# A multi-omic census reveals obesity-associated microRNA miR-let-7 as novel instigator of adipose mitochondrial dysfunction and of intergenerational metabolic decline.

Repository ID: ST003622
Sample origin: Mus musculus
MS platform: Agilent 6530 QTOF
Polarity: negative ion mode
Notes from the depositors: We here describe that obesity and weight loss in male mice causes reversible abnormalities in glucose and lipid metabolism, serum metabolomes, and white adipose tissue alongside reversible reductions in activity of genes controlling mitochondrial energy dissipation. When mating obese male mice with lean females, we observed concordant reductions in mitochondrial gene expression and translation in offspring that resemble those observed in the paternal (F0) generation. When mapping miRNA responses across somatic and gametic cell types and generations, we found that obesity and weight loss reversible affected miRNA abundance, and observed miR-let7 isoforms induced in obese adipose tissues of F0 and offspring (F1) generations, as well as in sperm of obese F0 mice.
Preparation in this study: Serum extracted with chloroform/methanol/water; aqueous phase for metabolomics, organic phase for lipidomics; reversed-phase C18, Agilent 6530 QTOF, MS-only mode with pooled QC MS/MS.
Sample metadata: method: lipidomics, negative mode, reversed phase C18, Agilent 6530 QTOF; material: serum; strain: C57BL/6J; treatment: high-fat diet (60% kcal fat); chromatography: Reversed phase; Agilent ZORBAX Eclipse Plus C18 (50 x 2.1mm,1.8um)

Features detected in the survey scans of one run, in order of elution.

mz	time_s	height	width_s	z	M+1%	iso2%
283.039	241	1.8e3	28	-	-	-
397.234	241	1.5e3	4	-	-	-
901.548	241	1.3e3	10	1	66	-
763.559	242	2.4e3	5	-	-	-
233.034	242	1.6e3	38	-	-	-
761.558	242	1.5e3	5	-	-	-
195.088	242	1.4e3	6	-	-	-
422.139	243	2.2e3	13	-	-	-
589.465	243	2.0e3	6	-	-	-
997.525	243	1.5e3	3	1	53	-
160.979	244	1.2e3	16	-	-	-
378.103	244	1.1e3	28	-	-	-
1006.560	245	2.3e3	10	1	62	-
788.525	245	2.0e3	9	1	63	-
337.231	245	2.0e3	6	-	-	-
217.165	245	1.1e3	7	-	-	-
113.074	246	2.7e3	3	-	-	-
687.525	246	2.3e3	6	1	35	-
101.008	246	2.0e3	2	-	-	-
397.229	246	1.7e3	26	-	-	-
431.178	246	1.1e3	2	-	-	-
423.330	246	3.0e3	6	1	38	-
335.298	246	2.3e3	5	-	-	-
217.126	246	1.5e3	4	-	-	-
746.512	246	1.3e3	6	-	-	-
403.125	246	1.2e3	52	-	-	-
1037.491	247	1.7e3	6	1	71	-
972.587	247	1.4e3	4	1	53	-
1185.532	247	1.3e3	6	1	65	-
963.522	247	1.3e3	6	1	61	-
233.032	247	1.3e3	5	-	-	-
160.064	247	1.1e3	24	-	-	-
918.613	247	3.4e3	6	1	56	26
1225.740	247	2.7e3	6	1	77	34
353.206	247	2.5e3	46	-	-	-
1103.526	247	2.5e3	6	1	78	-
1015.508	247	1.4e3	5	1	67	-
325.188	247	1.1e3	23	-	-	-
397.335	248	1.9e3	22	-	-	-
1119.493	248	1.7e3	6	1	50	32
269.251	248	1.9e3	12	-	-	-
223.144	248	1.3e3	5	-	-	-
203.034	248	1.2e3	14	-	-	-
895.600	248	1.1e3	3	-	-	-
101.005	249	2.2e3	13	-	-	-
718.547	249	1.8e3	5	-	-	-
684.489	249	1.2e3	6	-	-	-
819.519	250	1.7e3	5	-	-	-
171.102	250	1.5e3	4	-	-	-
716.522	250	1.2e3	9	1	56	-
923.578	251	3.4e3	7	1	49	38
225.010	251	2.3e3	27	-	-	-
401.139	251	1.9e3	31	-	-	-
917.552	251	1.8e3	4	-	-	-
197.054	251	1.7e3	24	-	-	-
138.024	251	1.7e3	43	-	-	-
795.520	251	1.4e3	12	-	-	-
685.525	251	1.7e3	4	-	-	-
1005.576	251	1.5e3	8	-	-	-
1424.823	251	1.4e3	6	1	78	-
269.092	251	1.4e3	10	-	-	-
735.532	251	1.3e3	5	1	59	-
363.254	251	1.2e3	10	-	-	-
1023.543	251	1.1e3	12	1	65	-
340.131	252	1.6e3	15	-	-	-
253.037	252	1.3e3	6	-	-	-
941.539	252	3.3e3	12	1	60	28
1001.608	252	1.7e3	6	1	71	-
499.174	253	3.3e3	51	1	29	-
461.365	253	2.5e3	7	-	-	-
311.301	253	1.7e3	4	-	-	-
462.372	253	1.5e3	7	1	48	-
224.031	254	2.4e3	8	-	-	-
101.023	254	1.4e3	10	-	-	-
907.536	254	2.4e3	7	1	63	40
195.087	254	1.5e3	18	-	-	-
421.161	255	3.2e3	75	-	-	-
113.074	255	2.8e3	11	-	-	-
475.212	255	1.7e3	38	-	-	-
1047.543	255	2.2e3	7	1	61	24
1129.541	255	1.4e3	6	1	59	-
827.512	255	1.3e3	6	1	58	-
1145.514	255	1.2e3	7	1	48	-
341.114	256	3.0e3	58	-	-	-
202.034	256	1.2e3	7	-	-	-
319.234	256	1.1e3	22	-	-	-
376.107	256	1.9e3	8	-	-	-
359.000	256	1.3e3	9	-	-	-
829.569	257	3.3e3	5	1	63	-
422.140	257	2.4e3	12	-	-	-
712.535	257	1.9e3	7	-	-	-
911.571	257	1.7e3	6	1	59	30
239.100	257	3.3e3	76	-	-	-
779.590	257	2.8e3	6	1	48	-
495.367	257	1.5e3	6	-	-	-
352.217	257	1.2e3	27	-	-	-
297.280	257	1.1e3	3	-	-	-
417.326	258	1.1e3	27	-	-	-
769.506	258	1.5e3	5	1	45	-
1099.668	258	1.1e3	4	1	79	72
